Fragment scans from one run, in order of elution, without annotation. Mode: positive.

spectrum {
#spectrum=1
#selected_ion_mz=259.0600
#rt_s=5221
242.170  164, 241.237  320, 240.223  203, 229.215  128, 217.154  221
202.178  117, 200.091  145, 199.177  309, 185.115  329, 162.116  999
}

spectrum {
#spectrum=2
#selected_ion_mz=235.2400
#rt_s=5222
218.275  46, 217.233  123, 193.094  130, 178.181  227, 175.089  68
174.205  19, 153.133  60, 138.152  209, 136.159  21, 118.147  999
}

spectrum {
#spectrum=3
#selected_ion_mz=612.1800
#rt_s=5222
417.032  114, 357.066  999, 356.070  367, 355.069  590, 301.058  110
299.061  129, 285.009  124, 239.094  135, 221.084  198, 149.044  125
}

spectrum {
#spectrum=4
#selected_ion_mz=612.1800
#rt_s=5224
595.422  143, 594.577  189, 593.698  153, 579.223  74, 527.091  60
373.241  53, 357.084  999, 356.090  361, 355.073  472, 283.090  76
}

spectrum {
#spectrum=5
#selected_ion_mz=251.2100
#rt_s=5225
234.171  194, 233.151  233, 194.148  246, 191.134  138, 180.171  80
179.107  139, 154.093  999, 153.140  79, 139.095  140, 124.100  164
}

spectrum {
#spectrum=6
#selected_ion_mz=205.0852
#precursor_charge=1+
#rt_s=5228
190.133  64, 188.123  148, 187.187  404, 177.172  135, 164.044  239
163.084  839, 149.057  999, 148.050  185, 147.003  413, 95.123  93
}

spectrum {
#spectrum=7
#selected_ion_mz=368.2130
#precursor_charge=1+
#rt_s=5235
351.380  42, 350.364  114, 349.355  20, 332.368  15, 324.340  17
322.343  15, 310.263  19, 309.216  19, 308.337  23, 132.155  999
}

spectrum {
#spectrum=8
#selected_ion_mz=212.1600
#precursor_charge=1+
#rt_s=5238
195.182  273, 194.159  506, 180.192  113, 155.107  597, 154.126  954
153.201  679, 152.089  303, 140.166  999, 139.099  198, 126.130  457
}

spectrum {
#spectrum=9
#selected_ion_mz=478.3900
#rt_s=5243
478.384  34, 437.861  46, 419.851  999, 418.854  137, 360.837  288
322.914  285, 304.903  121, 281.912  24, 263.901  30, 167.994  28
}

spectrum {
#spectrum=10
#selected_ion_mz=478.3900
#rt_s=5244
461.430  825, 460.426  999, 459.769  235, 443.391  203, 436.407  279
421.352  172, 420.377  242, 419.491  249, 394.117  210, 393.247  315
}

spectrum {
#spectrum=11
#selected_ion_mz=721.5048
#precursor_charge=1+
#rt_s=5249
595.333  35, 469.187  60, 425.203  30, 352.031  31, 313.263  38
272.741  31, 185.919  31, 185.076  118, 184.073  999, 95.084  34
}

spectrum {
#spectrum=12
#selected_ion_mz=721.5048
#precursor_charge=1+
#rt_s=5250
704.834  577, 703.773  999, 702.821  445, 677.534  174, 663.445  241
661.654  448, 636.180  194, 597.679  219, 595.369  397, 183.998  331
}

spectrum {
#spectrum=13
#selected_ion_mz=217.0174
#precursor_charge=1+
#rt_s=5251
200.161  336, 199.052  719, 176.096  223, 173.056  134, 171.093  197
161.091  115, 158.073  171, 157.099  999, 156.161  165, 155.046  201
}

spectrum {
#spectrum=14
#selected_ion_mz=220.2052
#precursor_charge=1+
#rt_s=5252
210.939  217, 203.206  628, 202.205  737, 177.126  316, 164.197  999
163.139  276, 162.125  725, 161.023  363, 160.158  568, 137.171  243
}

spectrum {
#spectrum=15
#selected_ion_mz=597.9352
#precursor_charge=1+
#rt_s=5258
581.562  696, 580.466  999, 579.486  807, 555.522  175, 540.421  232
539.385  304, 538.377  382, 537.452  250, 513.215  274, 512.577  178
}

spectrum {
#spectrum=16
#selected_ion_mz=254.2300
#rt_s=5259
237.166  440, 236.198  999, 235.188  356, 197.151  381, 196.149  618
182.145  248, 181.153  256, 152.071  168, 139.067  174, 138.052  356
}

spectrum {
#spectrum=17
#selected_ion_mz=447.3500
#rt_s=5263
431.155  199, 430.286  115, 429.401  261, 387.369  85, 307.250  310
289.126  999, 149.021  87, 141.113  698, 99.127  141, 85.098  193
}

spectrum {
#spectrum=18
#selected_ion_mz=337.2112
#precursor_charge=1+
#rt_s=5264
320.312  161, 319.292  999, 295.320  125, 293.219  74, 280.309  157
279.225  175, 278.188  76, 277.191  207, 252.977  107, 238.201  140
}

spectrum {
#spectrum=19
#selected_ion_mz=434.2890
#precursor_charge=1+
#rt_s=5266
371.313  79, 341.053  54, 325.849  72, 317.150  59, 260.961  66
249.251  55, 232.911  65, 162.008  152, 100.112  83, 98.984  999
}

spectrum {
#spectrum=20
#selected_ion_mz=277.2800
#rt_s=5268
260.201  54, 259.180  136, 249.262  56, 220.196  113, 219.083  70
217.084  57, 203.074  45, 178.127  41, 146.089  999, 132.074  362
}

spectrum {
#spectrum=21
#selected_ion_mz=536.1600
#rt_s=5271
476.869  516, 417.856  270, 415.036  521, 359.028  145, 344.976  140
299.061  999, 281.050  502, 221.084  94, 167.055  166, 149.045  379
}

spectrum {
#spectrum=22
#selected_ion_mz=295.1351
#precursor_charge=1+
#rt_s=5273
278.317  341, 277.238  539, 253.155  99, 238.259  999, 237.222  101
196.192  336, 181.219  208, 180.169  271, 178.188  87, 140.089  218
}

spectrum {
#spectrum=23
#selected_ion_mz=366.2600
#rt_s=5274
348.218  301, 345.864  191, 336.855  197, 281.115  235, 268.300  263
231.964  195, 154.120  999, 147.817  200, 111.977  176, 107.967  185
}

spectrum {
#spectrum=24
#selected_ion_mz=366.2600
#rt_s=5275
349.272  605, 348.242  999, 324.200  143, 309.184  175, 308.202  174
307.079  191, 306.167  341, 282.124  97, 154.099  348, 132.134  129
}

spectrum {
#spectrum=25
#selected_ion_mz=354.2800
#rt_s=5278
338.066  12, 337.251  336, 336.344  87, 318.210  11, 312.311  12
296.206  10, 294.201  22, 175.091  567, 118.088  398, 103.049  999
}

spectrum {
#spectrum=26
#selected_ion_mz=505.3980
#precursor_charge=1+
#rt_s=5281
497.139  460, 488.416  417, 487.488  999, 469.431  194, 459.466  145
447.332  133, 445.445  293, 431.413  136, 420.342  197, 417.303  147
}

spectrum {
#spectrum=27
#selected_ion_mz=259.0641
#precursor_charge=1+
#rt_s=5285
242.141  139, 241.194  420, 231.225  224, 217.240  190, 203.180  145
202.187  252, 200.168  169, 199.195  370, 185.175  486, 162.090  999
}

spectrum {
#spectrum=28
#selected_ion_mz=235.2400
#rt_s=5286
218.173  28, 217.175  90, 193.009  109, 178.160  223, 175.133  50
165.196  22, 153.161  49, 136.084  28, 132.134  70, 118.112  999
}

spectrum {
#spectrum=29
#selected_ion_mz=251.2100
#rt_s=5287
234.249  178, 233.216  299, 195.140  25, 194.181  267, 193.230  73
191.223  125, 154.158  999, 153.156  95, 134.174  24, 124.160  160
}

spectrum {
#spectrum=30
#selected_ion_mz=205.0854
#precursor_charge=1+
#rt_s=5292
188.215  859, 187.197  410, 177.183  260, 164.023  215, 163.073  917
161.205  230, 159.091  209, 149.061  999, 146.967  208, 105.125  295
}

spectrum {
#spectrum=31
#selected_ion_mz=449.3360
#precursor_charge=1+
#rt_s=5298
276.074  789, 208.118  665, 195.028  946, 179.025  953, 177.085  717
149.020  810, 133.974  795, 123.117  917, 111.030  763, 95.085  999
}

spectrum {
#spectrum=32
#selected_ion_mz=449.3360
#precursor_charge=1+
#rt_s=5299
432.265  180, 431.404  999, 413.335  173, 406.891  111, 392.321  97
391.159  248, 389.173  252, 365.115  78, 364.182  104, 291.162  128
}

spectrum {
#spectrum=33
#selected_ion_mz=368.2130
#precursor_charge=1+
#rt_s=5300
351.316  63, 350.380  128, 332.384  21, 326.227  20, 322.297  15
310.170  40, 309.222  22, 308.384  45, 284.131  14, 132.048  999
}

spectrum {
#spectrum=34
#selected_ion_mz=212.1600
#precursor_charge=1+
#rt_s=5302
194.199  758, 170.143  380, 156.184  64, 155.128  887, 154.151  999
153.197  907, 151.113  55, 136.181  78, 113.135  406, 112.084  120
}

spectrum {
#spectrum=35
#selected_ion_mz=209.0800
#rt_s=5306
192.240  47, 191.091  999, 181.159  22, 167.033  501, 165.166  56
163.113  31, 152.954  30, 152.140  256, 149.003  785, 109.139  23
}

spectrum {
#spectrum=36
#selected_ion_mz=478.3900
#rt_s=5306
437.862  46, 419.851  999, 418.854  90, 360.839  259, 322.914  310
304.903  122, 281.911  28, 263.901  29, 217.981  19, 167.995  34
}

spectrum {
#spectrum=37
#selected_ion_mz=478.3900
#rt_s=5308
461.439  611, 460.410  999, 459.651  311, 443.404  149, 442.125  104
436.172  106, 421.342  190, 420.215  250, 419.357  174, 393.305  273
}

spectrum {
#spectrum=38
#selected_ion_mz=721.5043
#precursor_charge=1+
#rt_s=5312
595.340  54, 469.189  36, 386.113  31, 244.170  29, 244.046  30
238.768  32, 185.077  82, 184.073  999, 173.998  34, 146.982  31
}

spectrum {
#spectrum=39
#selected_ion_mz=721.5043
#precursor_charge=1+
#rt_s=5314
704.721  515, 703.733  999, 702.791  241, 686.414  169, 661.614  413
636.260  269, 606.718  156, 597.672  191, 595.486  528, 184.115  361
}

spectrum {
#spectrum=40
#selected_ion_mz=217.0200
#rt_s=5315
200.134  82, 199.219  296, 198.196  201, 176.027  438, 175.107  125
173.129  278, 158.132  313, 157.072  999, 155.165  145, 114.118  85
}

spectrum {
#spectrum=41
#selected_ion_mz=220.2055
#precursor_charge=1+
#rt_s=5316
203.191  485, 202.220  655, 179.036  236, 178.184  440, 175.011  260
163.157  246, 162.192  376, 161.049  665, 160.199  999, 121.125  358
}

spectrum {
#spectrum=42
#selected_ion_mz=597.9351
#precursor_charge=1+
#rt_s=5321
581.601  751, 580.509  999, 579.515  724, 542.318  149, 540.362  244
539.549  303, 538.368  134, 537.060  124, 523.393  128, 512.957  341
}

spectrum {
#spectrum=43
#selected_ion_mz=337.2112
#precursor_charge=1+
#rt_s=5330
320.253  193, 319.328  999, 301.316  124, 295.311  123, 280.245  103
279.251  118, 277.193  242, 261.063  126, 238.302  93, 179.003  127
}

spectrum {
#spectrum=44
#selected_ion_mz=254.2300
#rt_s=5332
237.232  354, 236.262  999, 212.242  113, 197.231  399, 196.236  554
182.190  287, 181.201  223, 152.115  139, 139.140  236, 138.180  364
}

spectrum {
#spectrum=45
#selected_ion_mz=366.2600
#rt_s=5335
349.007  283, 348.200  309, 281.113  401, 276.965  319, 268.299  438
251.012  313, 241.807  284, 218.785  278, 162.045  350, 154.120  999
}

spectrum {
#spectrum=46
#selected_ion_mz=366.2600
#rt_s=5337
349.290  544, 348.259  999, 324.197  109, 322.214  102, 309.195  125
308.191  136, 307.188  121, 306.226  240, 294.284  160, 154.122  267
}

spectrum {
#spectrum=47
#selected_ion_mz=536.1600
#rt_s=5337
476.869  281, 417.856  511, 415.035  306, 359.027  147, 344.976  278
320.919  157, 299.061  999, 281.050  474, 167.055  222, 149.045  510
}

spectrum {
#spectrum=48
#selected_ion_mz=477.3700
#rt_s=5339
460.390  802, 459.425  999, 458.771  126, 433.299  109, 432.419  106
421.306  119, 419.402  226, 417.339  239, 401.127  99, 391.996  237
}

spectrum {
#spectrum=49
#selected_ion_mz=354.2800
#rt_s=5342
337.258  294, 336.389  81, 326.376  12, 295.149  11, 294.211  21
270.057  12, 175.060  610, 163.201  15, 118.108  387, 103.054  999
}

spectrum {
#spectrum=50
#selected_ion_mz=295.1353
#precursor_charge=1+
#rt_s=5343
278.270  363, 277.252  609, 238.200  999, 237.253  138, 196.154  315
195.213  103, 182.156  115, 181.107  186, 180.127  253, 140.145  185
}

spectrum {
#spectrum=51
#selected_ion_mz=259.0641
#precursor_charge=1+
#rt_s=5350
242.119  182, 241.260  594, 229.159  305, 217.180  299, 202.245  332
200.130  185, 199.109  562, 198.233  422, 185.170  414, 162.064  999
}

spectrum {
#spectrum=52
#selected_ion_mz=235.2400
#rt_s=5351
193.082  113, 178.214  223, 177.100  13, 175.175  54, 174.025  17
153.126  62, 138.128  174, 132.127  96, 118.131  999, 98.130  20
}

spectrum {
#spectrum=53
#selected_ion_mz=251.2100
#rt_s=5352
234.207  190, 233.188  295, 194.216  246, 193.249  106, 191.139  150
179.227  200, 154.116  999, 153.164  116, 139.102  110, 124.143  157
}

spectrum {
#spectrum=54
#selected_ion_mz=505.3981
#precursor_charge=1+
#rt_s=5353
496.677  182, 488.351  256, 487.439  999, 463.133  91, 447.329  175
446.390  110, 445.475  203, 431.439  128, 421.187  114, 281.069  115
}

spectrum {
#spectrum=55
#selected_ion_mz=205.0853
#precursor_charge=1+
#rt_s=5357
188.175  151, 187.167  326, 164.027  553, 162.959  922, 149.055  999
148.137  229, 147.027  442, 123.138  69, 121.040  60
}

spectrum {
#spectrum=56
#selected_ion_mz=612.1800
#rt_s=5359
417.034  148, 357.066  999, 356.069  369, 355.069  668, 301.059  123
299.061  152, 285.008  147, 239.094  165, 221.084  227, 149.044  140
}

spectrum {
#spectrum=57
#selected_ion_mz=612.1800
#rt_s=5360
595.469  94, 594.622  118, 593.684  157, 579.303  63, 552.027  69
527.216  63, 373.189  63, 357.115  999, 356.134  372, 355.096  536
}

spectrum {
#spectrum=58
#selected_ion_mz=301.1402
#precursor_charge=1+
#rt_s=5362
284.279  363, 283.331  999, 259.301  236, 257.964  190, 254.223  143
245.111  377, 244.202  430, 241.154  227, 240.234  722, 225.205  158
}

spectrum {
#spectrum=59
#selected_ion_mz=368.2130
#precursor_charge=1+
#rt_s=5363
351.306  77, 350.300  133, 349.354  13, 340.281  15, 326.322  21
322.229  15, 310.187  21, 309.213  15, 308.070  66, 132.139  999
}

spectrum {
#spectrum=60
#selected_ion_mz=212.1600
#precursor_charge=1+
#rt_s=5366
195.203  270, 194.100  705, 170.147  310, 155.112  999, 154.084  917
152.018  319, 140.084  557, 139.163  413, 126.087  630, 100.092  375
}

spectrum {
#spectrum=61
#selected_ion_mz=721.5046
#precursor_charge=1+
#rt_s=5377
595.344  49, 440.469  33, 395.424  35, 358.813  32, 290.844  33
275.157  32, 197.082  38, 185.076  83, 184.073  999, 137.035  31
}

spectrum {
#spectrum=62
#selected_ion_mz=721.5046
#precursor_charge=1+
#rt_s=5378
704.697  453, 703.746  999, 702.765  381, 669.720  213, 662.821  229
661.673  394, 636.577  233, 595.501  496, 551.651  205, 184.093  306
}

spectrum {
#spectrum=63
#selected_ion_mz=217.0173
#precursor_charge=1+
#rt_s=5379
200.240  90, 199.139  729, 176.008  132, 174.983  122, 174.174  129
173.191  373, 158.090  403, 157.189  999, 143.079  115, 112.139  104
}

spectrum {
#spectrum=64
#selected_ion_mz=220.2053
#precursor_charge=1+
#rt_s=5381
205.207  202, 203.163  916, 202.109  999, 192.183  443, 175.223  208
162.187  510, 161.110  468, 160.164  948, 150.996  195, 139.076  206
}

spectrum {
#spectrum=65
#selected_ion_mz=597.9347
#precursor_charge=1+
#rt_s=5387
581.479  643, 580.583  845, 579.582  999, 562.505  297, 556.626  255
539.473  434, 538.372  215, 537.564  333, 523.068  232, 513.456  330
}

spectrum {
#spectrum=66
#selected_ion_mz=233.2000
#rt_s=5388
218.033  318, 216.184  691, 215.216  566, 191.164  128, 177.146  163
176.198  299, 175.036  306, 174.116  130, 173.034  999, 121.127  81
}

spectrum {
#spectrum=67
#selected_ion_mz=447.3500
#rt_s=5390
431.875  68, 362.434  63, 361.026  124, 343.013  86, 285.079  91
253.097  68, 235.140  120, 149.023  999, 115.902  65, 95.085  68
}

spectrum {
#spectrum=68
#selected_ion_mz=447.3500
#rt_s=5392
431.184  246, 430.329  74, 429.343  237, 387.297  78, 362.248  48
307.244  261, 289.109  999, 141.075  588, 99.106  157, 85.097  201
}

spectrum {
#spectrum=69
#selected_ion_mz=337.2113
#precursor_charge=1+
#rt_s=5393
320.215  275, 319.361  999, 301.283  126, 295.153  93, 293.236  132
279.262  283, 277.247  424, 265.228  108, 255.108  97, 179.074  92
}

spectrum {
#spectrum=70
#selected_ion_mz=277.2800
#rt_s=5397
260.220  78, 259.231  245, 235.236  42, 221.235  32, 220.157  158
217.193  108, 180.203  41, 146.860  51, 146.127  999, 132.066  413
}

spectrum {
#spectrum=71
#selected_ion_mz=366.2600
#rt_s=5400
281.115  144, 268.299  253, 238.155  147, 221.090  180, 168.133  131
167.215  152, 154.120  999, 144.185  143, 118.061  131, 109.100  182
}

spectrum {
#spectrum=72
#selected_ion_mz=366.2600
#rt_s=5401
349.283  564, 348.304  999, 331.249  192, 309.176  198, 308.236  228
307.167  165, 306.105  315, 279.262  162, 225.247  137, 154.144  146
}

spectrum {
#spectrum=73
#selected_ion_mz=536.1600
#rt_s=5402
476.869  284, 417.856  474, 415.035  320, 359.027  135, 344.975  272
320.919  155, 299.061  999, 281.050  474, 167.055  234, 149.044  516
}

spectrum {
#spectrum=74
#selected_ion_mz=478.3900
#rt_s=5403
437.860  47, 419.852  999, 418.855  92, 417.229  17, 360.838  276
322.914  282, 304.903  136, 281.908  18, 167.993  39, 164.916  16
}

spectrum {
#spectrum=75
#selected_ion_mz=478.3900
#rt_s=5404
461.404  766, 460.451  999, 459.750  379, 434.285  190, 420.371  168
419.760  146, 419.032  132, 418.281  170, 394.131  124, 393.197  267
}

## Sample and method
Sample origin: Homo sapiens
Instrument: LTQ Orbitrap Velos
This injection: time: 48 h; treatment: mock infection; material: primary human airway epithelial cells; method: lipidomics LC-MS/MS positive mode, HSS T3 column, LTQ Orbitrap Velos
Data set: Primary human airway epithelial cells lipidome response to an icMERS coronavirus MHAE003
